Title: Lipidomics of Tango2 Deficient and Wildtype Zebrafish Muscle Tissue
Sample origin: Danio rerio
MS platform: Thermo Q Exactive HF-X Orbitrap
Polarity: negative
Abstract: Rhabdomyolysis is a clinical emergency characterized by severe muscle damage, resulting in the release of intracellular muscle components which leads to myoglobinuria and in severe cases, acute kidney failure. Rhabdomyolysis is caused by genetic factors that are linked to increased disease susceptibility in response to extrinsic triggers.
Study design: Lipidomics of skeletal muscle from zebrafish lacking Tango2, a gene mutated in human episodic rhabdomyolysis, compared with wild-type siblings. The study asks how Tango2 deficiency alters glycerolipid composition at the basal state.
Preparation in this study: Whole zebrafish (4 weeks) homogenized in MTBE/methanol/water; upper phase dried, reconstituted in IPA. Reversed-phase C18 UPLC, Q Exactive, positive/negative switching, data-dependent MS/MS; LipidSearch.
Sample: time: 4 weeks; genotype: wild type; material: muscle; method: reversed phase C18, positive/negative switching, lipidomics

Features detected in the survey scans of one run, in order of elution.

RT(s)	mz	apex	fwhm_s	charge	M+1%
101	421.156	1.5e6	17	1	23
101	355.169	8.7e5	16	-	-
101	475.263	8.4e5	12	1	37
101	385.179	5.2e5	16	-	-
101	546.022	4.9e5	12	-	-
101	439.307	2.5e5	22	-	-
101	422.231	2.2e5	11	-	-
101	286.211	2.0e5	11	-	-
101	367.035	1.9e5	20	-	-
103	560.042	3.8e5	22	-	-
104	863.602	4.1e5	23	-	-
104	295.228	3.9e5	28	-	-
104	479.258	3.5e5	9	-	-
104	431.013	2.0e5	29	-	-
106	683.048	6.0e5	29	-	-
106	269.213	4.7e5	29	-	-
106	501.016	2.7e5	65	-	-
106	309.166	1.7e5	6	-	-
107	285.208	7.6e5	22	-	-
107	383.281	6.8e5	25	-	-
107	325.239	6.6e5	22	-	-
107	560.301	3.8e5	19	-	-
107	266.987	3.2e5	55	-	-
107	436.028	2.2e5	13	-	-
107	395.012	2.2e5	32	-	-
107	320.997	2.0e5	22	-	-
107	423.313	1.5e5	19	-	-
108	500.280	2.9e5	16	-	-
108	481.010	2.5e5	32	-	-
108	1666.963	2.5e5	9	-	-
108	313.175	2.4e5	36	-	-
108	434.026	2.3e5	16	-	-
108	491.342	1.8e5	12	-	-
110	461.003	3.0e5	19	-	-
110	539.032	2.2e5	36	-	-
110	920.168	2.1e5	10	-	-
111	313.165	5.3e5	30	-	-
111	323.169	4.2e5	28	-	-
111	367.035	2.2e5	13	-	-
111	397.296	2.0e5	23	-	-
113	218.936	3.8e5	28	-	-
113	299.223	3.1e5	28	-	-
113	861.603	2.3e5	26	-	-
113	529.306	2.3e5	9	-	-
113	796.085	2.0e5	16	-	-
114	301.688	3.3e5	15	-	-
114	599.050	1.9e5	17	-	-
116	628.043	4.3e5	30	-	-
116	384.222	4.2e5	15	-	-
116	813.072	2.7e5	17	-	-
116	441.323	2.6e5	10	-	-
117	838.087	3.4e5	154	-	-
117	862.529	3.2e5	9	-	-
117	248.996	2.7e5	17	-	-
117	235.926	2.6e5	16	-	-
119	279.164	5.4e5	28	-	-
119	643.292	3.2e5	13	-	-
120	526.295	7.4e5	22	1	37
120	1566.971	2.3e5	10	-	-
122	586.317	1.2e6	20	1	39
122	271.228	4.2e5	25	-	-
122	640.133	3.0e5	20	-	-
122	301.218	2.9e5	12	-	-
122	332.113	2.5e5	63	-	-
122	228.969	2.1e5	30	-	-
123	353.270	5.5e5	39	-	-
123	355.286	3.8e5	25	-	-
123	301.674	3.5e5	53	-	-
123	479.258	3.5e5	9	-	-
123	487.263	2.9e5	10	-	-
123	411.312	2.8e5	16	-	-
123	490.281	2.8e5	16	-	-
123	405.016	2.2e5	10	-	-
123	415.018	2.0e5	23	-	-
123	410.162	1.9e5	17	-	-
123	1666.968	1.8e5	23	-	-
125	226.971	2.2e5	25	-	-
125	293.171	1.6e5	11	-	-
126	498.264	9.7e5	16	1	31
126	277.217	4.6e5	16	-	-
126	432.124	3.5e5	42	-	-
126	337.275	3.3e5	29	-	-
126	341.003	3.0e5	173	-	-
126	440.997	2.7e5	76	-	-
126	555.274	2.4e5	7	-	-
127	421.228	1.4e6	11	1	20
127	862.630	8.0e5	23	-	-
127	579.230	4.0e5	23	-	-
127	619.291	3.9e5	13	-	-
127	320.997	2.9e5	50	-	-
127	653.304	2.6e5	10	-	-
127	862.542	2.4e5	20	-	-
127	324.991	2.3e5	39	-	-
127	347.260	2.0e5	26	-	-
127	242.987	1.8e5	16	-	-
129	327.254	4.7e5	21	-	-
129	218.939	4.5e5	23	-	-
129	374.246	1.7e5	13	-	-
130	863.542	9.9e5	13	1	37
130	218.930	7.6e5	17	-	-
